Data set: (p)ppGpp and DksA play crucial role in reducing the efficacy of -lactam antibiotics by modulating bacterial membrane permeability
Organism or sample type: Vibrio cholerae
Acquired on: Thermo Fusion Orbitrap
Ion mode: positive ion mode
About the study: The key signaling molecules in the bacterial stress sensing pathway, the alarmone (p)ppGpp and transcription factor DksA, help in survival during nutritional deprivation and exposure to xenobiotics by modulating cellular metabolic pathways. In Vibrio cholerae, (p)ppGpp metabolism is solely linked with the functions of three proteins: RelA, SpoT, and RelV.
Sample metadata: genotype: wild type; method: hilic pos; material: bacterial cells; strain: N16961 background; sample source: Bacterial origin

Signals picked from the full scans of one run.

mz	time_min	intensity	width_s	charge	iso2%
605.8057	4.95	8.1e3	9	-	-
227.0429	4.98	3.5e4	7	-	-
436.1248	4.98	2.2e4	11	-	-
232.9016	4.98	1.8e4	9	-	-
169.1336	4.98	1.6e4	238	-	-
678.4003	4.98	8.5e3	21	-	-
288.0939	4.98	6.7e3	13	-	-
398.1689	5.01	4.8e4	11	-	-
203.1391	5.01	1.3e4	9	-	-
380.7668	5.01	8.1e3	7	-	-
75.0554	5.01	7.2e3	91	-	-
113.0459	5.01	5.7e3	16	-	-
297.1809	5.04	2.7e4	14	-	-
305.3033	5.04	2.7e4	9	-	-
146.1176	5.04	2.1e4	13	-	-
315.1915	5.04	2.0e4	16	-	-
353.1474	5.04	1.8e4	13	-	-
456.6024	5.04	1.2e4	126	-	-
794.7875	5.04	1.1e4	23	-	-
775.8554	5.04	1.1e4	20	-	-
773.8580	5.04	1.0e4	11	-	-
842.6378	5.04	9.0e3	22	-	-
777.8523	5.04	8.3e3	16	-	-
98.0714	5.04	7.1e3	20	-	-
434.3127	5.07	4.2e4	18	-	-
414.2154	5.07	3.3e4	9	-	-
392.6520	5.07	2.8e4	126	-	-
546.5090	5.07	2.0e4	100	-	-
616.4471	5.07	1.6e4	53	-	-
380.6724	5.07	1.5e4	101	-	-
184.0717	5.07	1.4e4	9	-	-
676.4028	5.07	9.7e3	64	-	-
195.1223	5.07	8.9e3	12	-	-
803.7374	5.07	7.8e3	14	-	-
821.7083	5.07	7.8e3	25	-	-
801.7400	5.07	7.5e3	27	-	-
862.5305	5.07	7.5e3	14	-	-
136.0758	5.07	6.6e3	66	-	-
106.0652	5.07	6.4e3	52	-	-
847.5930	5.07	6.0e3	18	-	-
198.0873	5.10	7.9e4	9	-	-
452.6077	5.10	2.2e4	103	-	-
555.0991	5.10	2.0e4	7	-	-
618.4443	5.10	1.8e4	66	-	-
122.0965	5.10	1.6e4	12	-	-
526.5404	5.10	1.3e4	37	-	-
416.6155	5.10	8.5e3	117	-	-
290.2690	5.10	8.5e3	144	-	-
901.4313	5.10	6.4e3	14	-	-
799.7428	5.10	5.8e3	9	-	-
517.1432	5.13	7.3e4	9	-	-
115.0867	5.13	5.7e4	7	-	-
544.5118	5.13	3.0e4	98	-	-
100.1122	5.13	2.8e4	21	-	-
398.6439	5.13	2.2e4	126	-	-
454.6051	5.13	2.1e4	105	-	-
482.5586	5.13	1.7e4	98	-	-
100.0758	5.13	1.2e4	206	-	-
540.5173	5.13	9.2e3	96	-	-
178.1227	5.13	9.0e3	75	-	-
300.7231	5.13	8.2e3	18	-	-
111.0918	5.13	7.6e3	61	-	-
139.1482	5.13	6.6e3	23	-	-
508.5434	5.13	6.0e3	11	-	-
674.4061	5.13	5.5e3	7	-	-
338.6880	5.16	6.6e4	128	-	-
318.7195	5.16	4.4e4	128	-	-
322.7139	5.16	3.9e4	128	-	-
408.6260	5.16	2.8e4	126	-	-
378.6753	5.16	1.9e4	107	-	-
266.7531	5.16	1.2e4	126	-	-
222.7960	5.16	1.2e4	57	-	-
604.4676	5.16	1.1e4	39	-	-
400.6415	5.16	9.2e3	18	-	-
374.6558	5.16	9.2e3	14	-	-
864.5279	5.16	8.3e3	30	-	-
882.4992	5.16	8.2e3	21	-	-
863.5674	5.16	8.0e3	14	-	-
885.4574	5.16	7.7e3	21	-	-
230.8102	5.16	7.4e3	89	-	-
556.4914	5.16	6.6e3	20	-	-
820.6720	5.16	6.4e3	21	-	-
878.5049	5.16	6.3e3	11	-	-
883.4602	5.16	5.6e3	9	-	-
320.7167	5.19	6.5e4	126	-	-
334.6934	5.19	6.4e4	128	-	-
394.6493	5.19	5.2e4	126	-	-
410.6233	5.19	5.1e4	126	-	-
470.5792	5.19	5.0e4	124	-	-
244.7869	5.19	4.8e4	130	-	-
166.1074	5.19	3.6e4	12	-	-
484.5558	5.19	3.5e4	124	-	-
466.5845	5.19	2.3e4	107	-	-
542.5144	5.19	2.3e4	101	-	-
488.5505	5.19	2.3e4	126	-	-
558.4885	5.19	1.9e4	21	-	-
134.1176	5.19	1.6e4	11	-	-
620.4416	5.19	1.6e4	80	-	-
172.8513	5.19	1.4e4	48	-	-
302.7456	5.19	1.3e4	18	-	-
602.4705	5.19	1.2e4	18	-	-
372.6584	5.19	1.2e4	52	-	-
189.8900	5.19	1.2e4	59	-	-
296.7287	5.19	9.2e3	20	-	-
446.5911	5.19	8.9e3	11	-	-
906.3867	5.19	8.4e3	12	-	-
270.8287	5.19	7.6e3	7	-	-
228.8130	5.19	7.3e3	115	-	-
127.0867	5.19	7.2e3	18	-	-
606.4653	5.19	6.9e3	12	-	-
708.3506	5.19	6.9e3	18	-	-
306.3003	5.19	6.9e3	11	-	-
522.5210	5.19	6.5e3	9	-	-
248.1857	5.19	5.6e3	29	-	-
396.6466	5.22	4.8e4	124	-	-
412.6206	5.22	4.6e4	126	-	-
219.1340	5.22	4.5e4	9	-	-
486.5531	5.22	3.8e4	126	-	-
414.6180	5.22	2.4e4	126	-	-
562.4831	5.22	1.7e4	100	-	-
139.0729	5.22	1.7e4	12	-	-
528.5377	5.22	1.7e4	41	-	-
634.4183	5.22	1.3e4	68	-	-
156.9840	5.22	1.3e4	61	-	-
298.7258	5.22	1.2e4	20	-	-
530.5351	5.22	1.2e4	84	-	-
140.0683	5.22	1.1e4	7	-	-
300.1918	5.22	1.0e4	59	-	-
600.4732	5.22	9.4e3	36	-	-
182.0578	5.22	9.3e3	7	-	-
448.5885	5.22	9.2e3	18	-	-
323.2987	5.22	7.2e3	20	-	-
284.8053	5.22	7.2e3	12	-	-
436.6339	5.22	7.1e3	12	-	-
102.0340	5.22	5.8e3	20	-	-
481.4001	5.25	7.5e4	7	1	-
265.1381	5.25	7.2e4	11	-	-
229.1547	5.25	6.4e4	9	-	-
260.1606	5.25	1.4e4	9	-	-
127.0728	5.25	1.4e4	12	-	-
205.1183	5.25	1.3e4	7	-	-
172.1696	5.25	1.1e4	9	-	-
622.4391	5.25	8.7e3	96	-	-
382.6700	5.25	7.6e3	53	-	-
316.7274	5.25	7.2e3	11	-	-
370.6613	5.25	5.4e3	14	-	-
176.1394	5.28	7.2e4	11	-	-
102.0373	5.28	5.8e4	11	-	-
120.0478	5.28	1.4e4	7	-	-
225.9701	5.28	9.2e3	7	-	-
186.1601	5.28	8.1e3	37	-	-
133.0318	5.31	7.8e4	12	-	-
148.0427	5.31	5.6e4	11	-	-
306.9956	5.31	3.3e4	7	-	-
396.9022	5.31	1.9e4	7	-	-
104.0530	5.31	1.9e4	14	-	-
540.6527	5.31	1.3e4	9	-	-
692.5124	5.31	1.1e4	18	-	-
313.1143	5.31	1.0e4	16	-	-
556.6266	5.31	8.9e3	9	-	-
600.6089	5.31	8.3e3	9	-	-
296.8731	5.34	7.9e4	9	-	-
406.9180	5.34	7.4e4	9	-	-
444.8739	5.34	7.4e4	9	-	-
482.8298	5.34	6.6e4	7	-	-
244.9225	5.34	5.8e4	11	-	-
466.8559	5.34	5.6e4	9	-	-
428.9000	5.34	5.2e4	7	-	-
336.8266	5.34	5.1e4	12	-	-
390.9440	5.34	4.9e4	9	-	-
408.7616	5.34	4.3e4	11	-	-
410.7591	5.34	4.1e4	12	-	-
392.7876	5.34	3.7e4	12	-	-
394.7850	5.34	3.6e4	12	-	-
320.8526	5.34	3.3e4	12	-	-
323.8921	5.34	2.6e4	9	-	-
501.2781	5.34	2.4e4	9	-	-
302.8811	5.34	2.2e4	9	-	-
466.7202	5.34	2.2e4	12	-	-
556.7622	5.34	1.9e4	7	-	-
269.0397	5.34	1.8e4	7	-	-
486.6891	5.34	1.8e4	11	-	-
412.7567	5.34	1.6e4	9	-	-
376.8137	5.34	1.5e4	9	-	-
152.1070	5.34	1.4e4	7	-	-
361.8481	5.34	1.3e4	9	-	-
188.1280	5.34	1.3e4	7	-	-
523.2912	5.34	1.2e4	12	-	-
338.8245	5.34	1.2e4	9	-	-
228.9486	5.34	1.0e4	7	-	-
162.0761	5.37	7.4e4	12	-	-
318.8551	5.37	7.2e4	12	-	-
457.2519	5.37	6.1e4	9	2	-
300.2778	5.37	4.2e4	7	-	-
280.8992	5.37	3.8e4	12	-	-
298.8706	5.37	3.7e4	11	-	-
479.2650	5.37	3.5e4	9	-	-
468.7176	5.37	3.2e4	12	-	-
484.6915	5.37	3.0e4	12	-	-
467.7165	5.37	2.9e4	7	2	-
262.8946	5.37	2.5e4	11	-	-
489.7296	5.37	2.1e4	9	-	-
542.6501	5.37	2.1e4	12	-	-
482.6942	5.37	2.0e4	11	-	-
540.7884	5.37	2.0e4	7	-	-
282.8966	5.37	1.7e4	9	-	-
558.6240	5.37	1.7e4	9	-	-
162.1125	5.37	1.6e4	9	-	-
544.6473	5.37	1.5e4	9	-	-
378.8111	5.37	1.3e4	7	-	-
526.6760	5.37	1.3e4	9	-	-
616.5827	5.37	1.3e4	11	-	-
452.7435	5.37	1.3e4	9	-	-
345.8740	5.37	1.1e4	7	-	-
618.5799	5.37	1.1e4	9	-	-
396.7826	5.37	1.1e4	9	-	-
450.7462	5.37	9.5e3	9	-	-
435.7807	5.37	9.2e3	7	-	-
419.8067	5.37	8.8e3	7	-	-
134.0813	5.37	8.5e3	11	-	-
246.9206	5.37	8.5e3	7	-	-
101.0962	5.37	7.4e3	27	-	-
286.1763	5.37	7.3e3	25	-	-
435.2388	5.39	7.3e4	7	2	-
445.7034	5.39	4.3e4	5	-	-
415.2412	5.39	3.8e4	5	2	-
117.1387	5.39	3.1e4	142	-	-
437.2543	5.39	2.8e4	7	-	-
425.7060	5.39	1.8e4	9	-	-
456.1681	5.39	1.7e4	9	-	-
470.7150	5.39	1.6e4	11	-	-
478.1812	5.39	1.2e4	11	-	-
403.6928	5.39	1.2e4	11	-	-
130.0500	5.39	1.1e4	12	-	-
634.5540	5.39	1.1e4	9	-	-
614.5855	5.39	7.8e3	9	-	-
212.1757	5.39	6.7e3	37	-	-
95.0605	5.39	6.6e3	23	-	-
413.2256	5.42	4.7e4	7	2	-
384.1532	5.42	3.1e4	9	-	-
423.6903	5.42	2.5e4	7	-	-
764.3908	5.42	2.2e4	9	-	-
194.9457	5.42	1.3e4	12	-	-
785.3201	5.42	1.3e4	11	-	-
232.9016	5.42	9.3e3	12	-	-
139.0754	5.42	8.0e3	53	-	-
146.0812	5.42	6.8e3	9	-	-
199.1805	5.45	5.8e4	342	-	-
422.1091	5.45	1.7e4	7	-	-
184.1808	5.45	1.4e4	62	-	-
283.1652	5.45	1.4e4	7	-	-
393.2281	5.45	1.2e4	11	-	-
339.1318	5.45	1.0e4	12	-	-
268.8314	5.45	9.9e3	162	-	-
530.5349	5.45	8.8e3	30	-	-
365.7072	5.45	8.5e3	34	-	-
448.5883	5.45	7.4e3	27	-	-
148.0605	5.48	4.9e4	12	-	-
479.1874	5.48	4.5e4	7	-	-
138.0550	5.48	4.2e4	9	-	-
277.0619	5.48	3.3e4	7	-	-
486.5532	5.48	3.1e4	34	-	-
542.5143	5.48	2.1e4	34	-	-
517.1432	5.48	1.5e4	7	-	-
620.3491	5.48	9.1e3	7	-	-
490.5480	5.48	9.1e3	25	-	-
495.6009	5.48	8.8e3	30	-	-
497.5981	5.48	8.6e3	32	-	-
511.5750	5.48	8.1e3	34	-	-
374.6556	5.48	8.0e3	21	-	-
485.2578	5.48	7.8e3	16	-	-
678.4003	5.48	7.2e3	21	-	-
205.0859	5.48	5.7e3	23	-	-
193.9980	5.51	3.4e4	9	-	-
130.0863	5.51	3.3e4	12	-	-
544.5116	5.51	2.2e4	34	-	-
466.5843	5.51	1.7e4	21	-	-
74.0238	5.51	1.4e4	7	-	-
526.5401	5.51	1.3e4	30	-	-
364.8538	5.51	1.2e4	7	-	-
634.4183	5.51	1.1e4	30	-	-
178.0241	5.51	1.0e4	7	-	-
345.7385	5.51	1.0e4	30	-	-
616.4470	5.51	9.7e3	28	-	-
156.1496	5.51	9.4e3	44	-	-
376.6777	5.51	9.4e3	32	-	-
676.4031	5.51	9.3e3	23	-	-
604.4679	5.51	8.9e3	28	-	-
694.3741	5.51	8.9e3	32	-	-
692.3769	5.51	8.5e3	21	-	-
446.5911	5.51	8.1e3	28	-	-
513.5722	5.51	8.0e3	32	-	-
540.5173	5.51	7.9e3	11	-	-
450.6115	5.51	7.4e3	25	-	-
230.8101	5.51	7.3e3	12	-	-
622.4391	5.51	6.9e3	27	-	-
632.4211	5.51	6.5e3	25	-	-
129.1023	5.54	6.7e4	9	-	-
184.1444	5.54	2.2e4	59	-	-
618.4444	5.54	1.4e4	30	-	-
160.0969	5.54	1.1e4	7	-	-
279.0387	5.54	8.3e3	9	-	-
262.9719	5.57	7.5e4	7	-	-
300.9278	5.57	6.0e4	7	-	-
215.1391	5.57	4.5e4	9	-	-
272.2465	5.57	3.6e4	7	-	-
284.9539	5.57	3.3e4	5	-	-
136.0758	5.57	2.5e4	9	-	-
84.0809	5.57	2.1e4	69	-	-
165.0545	5.57	2.0e4	9	-	-
118.1227	5.57	1.8e4	53	-	-
202.1438	5.57	1.8e4	7	-	-
128.0819	5.57	1.1e4	58	-	-
209.1761	5.57	1.1e4	55	-	-
474.5738	5.57	9.6e3	30	-	-
636.4157	5.57	8.2e3	28	-	-
219.0265	5.57	8.1e3	7	-	-
144.9822	5.57	7.4e3	32	-	-
97.0761	5.57	6.1e3	20	-	-
106.0652	5.57	5.8e3	16	-	-
334.3034	5.57	5.7e3	12	-	-
206.0482	5.60	7.9e4	7	-	-
170.8544	5.60	1.8e4	169	-	-
306.7399	5.60	8.1e3	32	-	-
435.6450	5.60	6.1e3	28	-	-
70.0653	5.63	6.9e4	9	-	-
216.2264	5.63	5.0e4	46	-	-
285.0136	5.63	3.9e4	9	-	-
322.9695	5.63	3.3e4	9	-	-
338.9814	5.63	2.4e4	7	-	-
125.1074	5.63	1.4e4	123	-	-
376.9375	5.63	1.2e4	11	-	-
220.1543	5.63	1.0e4	7	-	-
127.0866	5.63	7.7e3	30	-	-
548.5064	5.63	6.9e3	28	-	-
522.5210	5.63	6.3e3	12	-	-
122.9246	5.66	5.5e4	169	-	-
199.0012	5.66	3.5e4	55	-	-
191.9824	5.66	3.4e4	9	-	-
99.0918	5.66	2.8e4	11	-	-
159.1128	5.66	2.3e4	9	-	-
301.0256	5.66	1.1e4	12	-	-
213.9345	5.66	9.6e3	34	-	-
155.1179	5.66	8.3e3	57	-	-
273.8032	5.66	7.0e3	28	-	-
101.0711	5.66	6.7e3	20	-	-
129.1387	5.69	3.9e4	37	-	-
296.8732	5.69	3.6e4	9	-	-
204.1594	5.69	2.7e4	11	-	-
408.7617	5.69	2.5e4	9	-	-
320.8526	5.69	2.1e4	9	-	-
124.0244	5.69	1.6e4	58	-	-
542.6501	5.69	1.5e4	7	-	-
174.1489	5.69	1.4e4	12	-	-
183.0615	5.69	1.3e4	41	-	-
154.0050	5.69	1.1e4	41	-	-
204.2202	5.69	1.1e4	32	-	-
560.6213	5.69	1.0e4	7	-	-
191.8871	5.69	8.4e3	50	-	-
117.1136	5.69	8.0e3	28	-	-
270.8287	5.69	7.3e3	32	-	-
172.9079	5.69	6.4e3	16	-	-
260.8965	5.72	5.0e4	9	-	-
334.8290	5.72	5.0e4	9	-	-
206.9666	5.72	4.1e4	9	-	-
294.9294	5.72	3.9e4	34	-	-
318.8551	5.72	3.5e4	9	-	-
336.8266	5.72	3.0e4	9	-	-
244.9225	5.72	2.9e4	9	-	-
410.7591	5.72	2.5e4	9	-	-
392.7877	5.72	2.3e4	11	-	-
394.7851	5.72	1.9e4	7	-	-
224.9387	5.72	1.8e4	9	-	-
280.8992	5.72	1.7e4	7	-	-
298.8707	5.72	1.7e4	9	-	-
484.6915	5.72	1.7e4	7	-	-
468.7176	5.72	1.6e4	9	-	-
220.9414	5.72	1.5e4	32	-	-
200.9966	5.72	1.4e4	43	-	-
270.8849	5.72	1.3e4	27	-	-
278.9555	5.72	1.2e4	32	-	-
127.0503	5.72	1.2e4	18	-	-
175.1077	5.72	1.1e4	11	-	-
470.7150	5.72	1.0e4	7	-	-
255.2431	5.72	7.9e3	34	-	-
264.1805	5.72	6.9e3	11	-	-
346.8149	5.72	6.1e3	11	-	-
322.7704	5.72	5.9e3	25	-	-
146.1652	5.75	6.3e4	43	-	-
231.0994	5.75	4.4e4	248	-	-
314.9880	5.75	1.4e4	27	-	-
224.7930	5.75	1.1e4	32	-	-
175.1635	5.75	1.0e4	48	-	-
248.8376	5.75	8.7e3	16	-	-
124.9227	5.75	8.4e3	165	-	-
143.9948	5.75	8.4e3	36	-	-
204.9276	5.75	8.2e3	37	-	-
398.6732	5.75	8.1e3	18	-	-
141.0659	5.75	7.5e3	9	-	-
256.2635	5.75	6.7e3	11	-	-
